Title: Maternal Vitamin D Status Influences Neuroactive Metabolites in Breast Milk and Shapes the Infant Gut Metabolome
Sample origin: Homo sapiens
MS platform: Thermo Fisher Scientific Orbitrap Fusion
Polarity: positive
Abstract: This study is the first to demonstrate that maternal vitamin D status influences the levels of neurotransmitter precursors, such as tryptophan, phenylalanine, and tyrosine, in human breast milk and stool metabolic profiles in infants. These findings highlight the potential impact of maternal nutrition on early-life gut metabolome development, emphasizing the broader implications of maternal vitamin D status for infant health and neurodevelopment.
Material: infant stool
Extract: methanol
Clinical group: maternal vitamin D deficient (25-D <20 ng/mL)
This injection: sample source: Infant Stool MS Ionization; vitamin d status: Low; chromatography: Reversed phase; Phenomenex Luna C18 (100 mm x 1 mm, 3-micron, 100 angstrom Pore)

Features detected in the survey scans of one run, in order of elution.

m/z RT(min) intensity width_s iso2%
301.0730 1.53 5.1e4 9 -
169.0969 1.54 4.8e4 8 -
396.8815 1.55 2.8e4 8 -
201.0888 1.55 2.7e4 12 -
393.1178 1.56 9.0e4 12 -
404.8274 1.56 7.6e4 6 -
518.8081 1.56 4.7e4 6 -
450.8237 1.56 4.7e4 7 -
388.8535 1.56 4.5e4 7 -
420.8047 1.56 3.9e4 6 -
453.0517 1.56 3.3e4 7 -
352.8828 1.56 3.2e4 7 -
534.7852 1.56 3.2e4 5 -
336.8436 1.57 1.3e5 7 -
304.8921 1.57 7.5e4 6 -
252.8824 1.57 7.0e4 8 -
434.8465 1.57 4.5e4 6 -
572.7505 1.57 3.1e4 4 -
406.8252 1.57 2.8e4 6 -
393.2973 1.58 1.8e5 14 -
231.0652 1.58 9.6e4 11 -
366.8626 1.58 7.4e4 9 -
253.0435 1.58 6.9e4 8 -
224.0516 1.58 6.8e4 9 -
415.0961 1.58 5.2e4 7 -
488.7889 1.58 5.0e4 6 -
358.8345 1.58 4.2e4 4 -
458.7696 1.58 4.1e4 5 -
239.0278 1.58 3.4e4 6 -
477.2401 1.58 3.2e4 6 -
167.0700 1.58 2.9e4 12 -
371.3007 1.58 2.9e4 3 -
168.9211 1.58 2.8e4 6 -
306.9858 1.58 2.8e4 5 -
110.0714 1.59 1.8e5 18 -
206.8859 1.59 1.7e5 7 -
223.0245 1.59 1.6e5 7 -
215.0877 1.59 1.5e5 11 -
274.8732 1.59 1.1e5 5 -
292.8452 1.59 1.0e5 6 -
429.2397 1.59 8.7e4 9 -
238.9026 1.59 6.0e4 7 -
185.0687 1.59 5.9e4 10 -
389.3455 1.59 5.8e4 9 -
233.0785 1.59 4.9e4 11 -
144.1257 1.59 4.8e4 11 -
240.0291 1.59 4.8e4 10 -
472.8147 1.59 4.7e4 5 -
542.7307 1.59 4.6e4 4 -
284.9343 1.59 4.4e4 8 -
208.8840 1.59 4.4e4 6 -
390.9470 1.59 4.2e4 6 -
170.0868 1.59 3.4e4 20 -
262.0074 1.59 3.3e4 7 -
490.7867 1.59 2.8e4 4 -
308.0651 1.59 2.7e4 8 -
137.0759 1.60 9.2e4 20 -
201.0720 1.60 8.9e4 11 -
231.9885 1.60 6.7e4 6 -
169.0971 1.60 6.5e4 7 -
244.5955 1.60 6.0e4 13 -
209.0089 1.60 5.9e4 7 -
347.9050 1.60 5.0e4 4 -
190.9119 1.60 4.3e4 5 -
124.9227 1.60 4.2e4 6 -
377.9239 1.60 4.2e4 6 -
288.2474 1.60 4.1e4 11 -
469.0384 1.60 4.1e4 5 -
248.0615 1.60 4.0e4 11 -
343.1427 1.60 3.3e4 16 -
293.9626 1.60 3.3e4 6 -
263.9437 1.60 3.3e4 5 -
306.8900 1.60 3.1e4 6 -
275.0723 1.60 3.0e4 11 -
179.9823 1.61 1.3e5 6 -
218.0425 1.61 1.1e5 9 -
206.5950 1.61 1.1e5 11 -
194.0327 1.61 7.0e4 7 -
377.1402 1.61 6.7e4 9 -
369.1033 1.61 6.3e4 7 -
273.1444 1.61 6.0e4 17 -
266.1598 1.61 4.7e4 11 -
337.0048 1.61 4.6e4 6 -
394.3007 1.61 4.5e4 13 -
420.9660 1.61 4.4e4 7 -
171.0530 1.61 3.7e4 9 -
181.9805 1.61 3.5e4 3 -
122.5864 1.61 3.4e4 5 -
465.3335 1.61 3.1e4 11 -
151.0866 1.61 2.9e4 5 -
186.6101 1.61 2.8e4 6 -
175.1189 1.62 1.8e5 17 -
137.0709 1.62 1.3e5 8 -
291.1549 1.62 1.3e5 17 -
200.0684 1.62 1.2e5 7 -
331.1475 1.62 8.1e4 8 -
289.1506 1.62 7.2e4 10 -
129.1023 1.62 6.8e4 25 -
131.0896 1.62 6.7e4 20 -
188.0917 1.62 6.3e4 15 -
